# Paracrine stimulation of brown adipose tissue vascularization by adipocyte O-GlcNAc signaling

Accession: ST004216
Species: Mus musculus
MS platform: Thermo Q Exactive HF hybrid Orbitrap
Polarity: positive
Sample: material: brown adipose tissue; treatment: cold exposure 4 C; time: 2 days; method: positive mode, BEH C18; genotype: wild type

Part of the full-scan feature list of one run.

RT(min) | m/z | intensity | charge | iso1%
9.71 | 137.133 | 3.3e5 | - | -
9.71 | 162.113 | 3.2e5 | - | -
9.72 | 247.242 | 3.6e6 | 1 | 19
9.72 | 70.819 | 2.1e6 | - | -
9.72 | 140.886 | 2.1e6 | - | -
9.72 | 140.888 | 1.7e6 | - | -
9.72 | 70.820 | 1.7e6 | - | -
9.72 | 569.560 | 1.6e6 | 1 | 47
9.72 | 212.201 | 1.2e6 | - | -
9.72 | 226.217 | 1.2e6 | - | -
9.72 | 280.975 | 1.1e6 | - | -
9.72 | 283.592 | 1.0e6 | - | -
9.72 | 723.161 | 1.0e6 | 2 | 114
9.72 | 240.232 | 8.8e5 | - | -
9.72 | 184.170 | 8.6e5 | - | -
9.72 | 141.137 | 8.5e5 | - | -
9.72 | 281.956 | 8.3e5 | - | -
9.72 | 141.139 | 6.6e5 | - | -
9.72 | 811.669 | 6.3e5 | - | -
9.72 | 350.254 | 5.8e5 | - | -
9.72 | 452.395 | 5.2e5 | - | -
9.72 | 280.979 | 5.1e5 | - | -
9.72 | 391.342 | 4.6e5 | - | -
9.72 | 170.154 | 4.5e5 | - | -
9.72 | 73.239 | 4.3e5 | - | -
9.72 | 156.139 | 4.0e5 | - | -
9.72 | 274.274 | 3.8e5 | - | -
9.72 | 281.937 | 3.7e5 | - | -
9.72 | 302.800 | 3.7e5 | - | -
9.72 | 282.621 | 3.2e5 | - | -
9.73 | 283.278 | 4.3e6 | - | -
9.73 | 366.232 | 1.9e6 | 1 | 26
9.73 | 382.204 | 1.7e6 | 1 | 18
9.73 | 301.253 | 1.6e6 | - | -
9.73 | 198.186 | 1.0e6 | - | -
9.73 | 385.167 | 9.5e5 | - | -
9.73 | 561.536 | 7.9e5 | 1 | 36
9.73 | 664.440 | 7.8e5 | 1 | 55
9.73 | 302.942 | 6.8e5 | - | -
9.73 | 381.207 | 6.1e5 | - | -
9.73 | 287.286 | 5.7e5 | - | -
9.73 | 128.107 | 4.9e5 | - | -
9.73 | 114.092 | 3.5e5 | - | -
9.74 | 383.167 | 2.2e6 | - | -
9.74 | 367.194 | 2.2e6 | 1 | 31
9.74 | 311.237 | 1.9e6 | - | -
9.74 | 325.755 | 1.5e6 | - | -
9.74 | 91.054 | 9.1e5 | - | -
9.74 | 382.170 | 8.3e5 | - | -
9.74 | 367.203 | 6.0e5 | - | -
9.74 | 388.254 | 4.2e5 | - | -
9.74 | 193.123 | 3.3e5 | - | -
9.74 | 611.535 | 3.2e5 | - | -
9.75 | 239.237 | 2.4e6 | - | -
9.75 | 369.240 | 2.4e6 | 1 | 20
9.75 | 683.543 | 1.2e6 | - | -
9.75 | 88.315 | 1.0e6 | - | -
9.75 | 88.316 | 7.6e5 | - | -
9.76 | 116.986 | 3.3e6 | - | -
9.76 | 508.377 | 1.1e6 | - | -
9.76 | 283.275 | 1.0e6 | - | -
9.76 | 98.961 | 8.5e5 | - | -
9.76 | 422.305 | 8.2e5 | - | -
9.76 | 519.450 | 8.0e5 | - | -
9.76 | 325.321 | 7.8e5 | - | -
9.76 | 282.253 | 7.6e5 | - | -
9.76 | 169.622 | 6.1e5 | - | -
9.76 | 257.247 | 4.6e5 | - | -
9.76 | 497.469 | 3.9e5 | - | -
9.77 | 207.159 | 4.5e6 | - | -
9.77 | 359.167 | 4.5e6 | 1 | 18
9.77 | 343.194 | 4.4e6 | 1 | 26
9.77 | 287.237 | 3.0e6 | - | -
9.77 | 358.170 | 1.4e6 | - | -
9.77 | 235.169 | 8.6e5 | - | -
9.77 | 221.154 | 8.4e5 | - | -
9.77 | 282.600 | 4.9e5 | - | -
9.77 | 280.105 | 4.8e5 | - | -
9.77 | 318.241 | 3.9e5 | - | -
9.78 | 313.235 | 3.6e6 | - | -
9.78 | 482.325 | 2.7e6 | - | -
9.78 | 522.598 | 9.0e5 | - | -
9.78 | 261.131 | 7.0e5 | - | -
9.78 | 127.112 | 4.6e5 | - | -
9.78 | 420.345 | 4.4e5 | - | -
9.78 | 205.086 | 3.5e5 | - | -
9.79 | 282.290 | 4.9e6 | - | -
9.79 | 304.271 | 2.0e6 | - | -
9.79 | 617.511 | 9.9e5 | 1 | 42
9.79 | 600.467 | 8.9e5 | - | -
9.79 | 398.363 | 8.2e5 | - | -
9.79 | 337.235 | 8.0e5 | - | -
9.79 | 365.200 | 7.9e5 | - | -
9.79 | 485.264 | 6.3e5 | - | -
9.79 | 487.281 | 4.5e5 | - | -
9.79 | 339.162 | 3.9e6 | 1 | 17
9.79 | 325.211 | 3.8e6 | - | -
9.79 | 303.217 | 2.9e6 | 1 | 26
9.79 | 615.406 | 2.1e6 | 1 | 38
9.79 | 337.205 | 1.8e6 | 1 | 21
9.79 | 321.227 | 1.5e6 | - | -
9.79 | 188.128 | 1.1e6 | - | -
9.79 | 366.185 | 1.1e6 | - | -
9.79 | 614.410 | 1.1e6 | - | -
9.79 | 170.118 | 8.8e5 | - | -
9.79 | 351.220 | 8.6e5 | - | -
9.79 | 337.274 | 6.5e5 | - | -
9.79 | 605.452 | 5.8e5 | - | -
9.79 | 293.247 | 4.2e5 | - | -
9.79 | 137.096 | 3.5e5 | - | -
9.79 | 332.279 | 3.3e5 | - | -
9.80 | 395.256 | 4.7e6 | 1 | 24
9.80 | 363.308 | 3.8e6 | - | -
9.80 | 172.133 | 3.5e6 | - | -
9.80 | 245.226 | 3.0e6 | 1 | 19
9.80 | 94.819 | 2.4e6 | - | -
9.80 | 94.820 | 1.6e6 | - | -
9.80 | 179.143 | 1.3e6 | - | -
9.80 | 225.185 | 1.2e6 | - | -
9.80 | 583.458 | 1.1e6 | 1 | 44
9.80 | 561.488 | 1.1e6 | 1 | 42
9.80 | 319.203 | 1.1e6 | - | -
9.80 | 675.486 | 1.1e6 | - | -
9.80 | 165.128 | 1.1e6 | - | -
9.80 | 283.263 | 1.1e6 | - | -
9.80 | 197.154 | 9.3e5 | - | -
9.80 | 207.175 | 9.2e5 | - | -
9.80 | 199.170 | 9.2e5 | - | -
9.80 | 97.101 | 9.1e5 | - | -
9.80 | 181.159 | 8.2e5 | - | -
9.80 | 463.282 | 8.1e5 | 1 | 27
9.80 | 402.358 | 7.8e5 | - | -
9.80 | 183.138 | 7.7e5 | - | -
9.80 | 149.133 | 7.7e5 | - | -
9.80 | 155.107 | 7.6e5 | - | -
9.80 | 83.086 | 7.5e5 | - | -
9.80 | 284.295 | 6.8e5 | - | -
9.80 | 279.232 | 6.7e5 | - | -
9.80 | 135.117 | 6.3e5 | - | -
9.80 | 163.148 | 6.1e5 | - | -
9.80 | 151.112 | 5.9e5 | - | -
9.80 | 153.128 | 5.8e5 | - | -
9.80 | 139.112 | 5.7e5 | - | -
9.80 | 161.133 | 5.6e5 | - | -
9.80 | 147.117 | 5.6e5 | - | -
9.80 | 89.324 | 5.5e5 | - | -
9.80 | 169.122 | 5.3e5 | - | -
9.80 | 95.070 | 5.2e5 | - | -
9.80 | 157.122 | 5.2e5 | - | -
9.80 | 93.580 | 5.0e5 | - | -
9.80 | 121.101 | 4.9e5 | - | -
9.80 | 305.157 | 4.3e5 | - | -
9.80 | 70.311 | 4.3e5 | - | -
9.80 | 239.201 | 4.3e5 | - | -
9.80 | 189.164 | 4.2e5 | - | -
9.80 | 114.066 | 3.9e5 | - | -
9.80 | 221.227 | 3.8e5 | - | -
9.80 | 123.117 | 3.7e5 | - | -
9.80 | 143.107 | 3.7e5 | - | -
9.80 | 465.298 | 3.5e5 | - | -
9.80 | 81.070 | 3.3e5 | - | -
9.80 | 221.190 | 3.2e5 | - | -
9.81 | 211.169 | 3.1e6 | 1 | 18
9.81 | 193.159 | 2.9e6 | 1 | 16
9.81 | 175.148 | 1.6e6 | - | -
9.81 | 95.086 | 1.4e6 | - | -
9.81 | 333.171 | 1.2e6 | - | -
9.81 | 185.154 | 1.2e6 | - | -
9.81 | 111.117 | 1.1e6 | - | -
9.81 | 297.279 | 9.0e5 | - | -
9.81 | 171.138 | 7.6e5 | - | -
9.81 | 167.143 | 7.3e5 | - | -
9.81 | 125.133 | 6.0e5 | - | -
9.81 | 295.263 | 5.2e5 | - | -
9.81 | 133.101 | 5.1e5 | - | -
9.81 | 452.314 | 4.0e5 | - | -
9.81 | 179.180 | 3.8e5 | - | -
9.81 | 105.070 | 3.3e5 | - | -
9.81 | 439.255 | 3.3e5 | - | -
9.81 | 165.164 | 3.2e5 | - | -
9.82 | 242.212 | 5.1e6 | 1 | 12
9.82 | 270.279 | 2.6e6 | - | -
9.82 | 330.277 | 1.8e6 | - | -
9.82 | 226.180 | 1.5e6 | - | -
9.82 | 413.794 | 1.4e6 | 2 | 44
9.82 | 459.809 | 1.3e6 | - | -
9.82 | 250.178 | 1.1e6 | - | -
9.82 | 323.258 | 1.1e6 | - | -
9.82 | 429.271 | 1.0e6 | - | -
9.82 | 243.196 | 9.4e5 | - | -
9.82 | 184.073 | 6.8e5 | - | -
9.82 | 314.305 | 5.2e5 | - | -
9.82 | 98.984 | 3.3e5 | - | -
9.83 | 543.346 | 4.1e6 | 2 | 52
9.83 | 104.107 | 3.6e6 | - | -
9.83 | 429.769 | 2.2e6 | 2 | 50
9.83 | 530.380 | 2.1e6 | 1 | 24
9.83 | 562.327 | 2.1e6 | 1 | 24
9.83 | 551.332 | 1.8e6 | - | -
9.83 | 131.091 | 1.8e6 | - | -
